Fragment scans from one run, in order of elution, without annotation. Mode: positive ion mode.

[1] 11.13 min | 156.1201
mz: 72.937, 75.925, 77.042, 90.948, 105.073, 110.096, 113.963, 114.966, 131.975, 133.104
I(rel): 15, 6, 9, 7, 100, 7, 19, 7, 6, 47

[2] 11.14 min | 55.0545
mz: 53.003, 53.039, 55.054
I(rel): 19, 41, 100

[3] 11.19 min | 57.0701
mz: 53.002
I(rel): 100

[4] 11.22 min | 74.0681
mz: 54.042, 56.050, 56.058, 57.034, 59.521, 68.526, 69.525, 71.029, 74.068
I(rel): 7, 32, 100, 13, 38, 20, 8, 22, 21

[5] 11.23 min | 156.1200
mz: 72.937, 77.042, 87.063, 90.948, 105.073, 113.963, 114.965, 131.975, 132.976, 133.104
I(rel): 22, 8, 10, 10, 100, 12, 19, 9, 7, 40

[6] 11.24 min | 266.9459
mz: 186.989, 266.946
I(rel): 100, 17

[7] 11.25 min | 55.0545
mz: 51.023, 53.002, 53.039, 55.054
I(rel): 2, 18, 38, 100

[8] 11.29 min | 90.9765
mz: 50.015, 56.965, 65.039, 77.013, 86.018, 88.023
I(rel): 11, 100, 21, 6, 9, 5

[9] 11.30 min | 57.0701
mz: 53.002
I(rel): 100

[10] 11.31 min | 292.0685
mz: 84.939, 173.057, 201.069, 202.054, 217.066, 218.050, 219.081, 245.059, 247.048
I(rel): 6, 9, 6, 100, 37, 23, 9, 9, 58

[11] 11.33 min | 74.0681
mz: 56.050, 56.058, 57.034, 59.521, 60.022, 68.526, 71.029, 71.942, 74.068
I(rel): 33, 100, 19, 25, 8, 19, 16, 6, 19

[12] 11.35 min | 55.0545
mz: 53.003, 53.039, 55.055
I(rel): 18, 38, 100

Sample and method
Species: Homo sapiens
Run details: material: serum (reference material SRM 971); method: LC-MS/MS positive, data-dependent MS2 setting IE2
Data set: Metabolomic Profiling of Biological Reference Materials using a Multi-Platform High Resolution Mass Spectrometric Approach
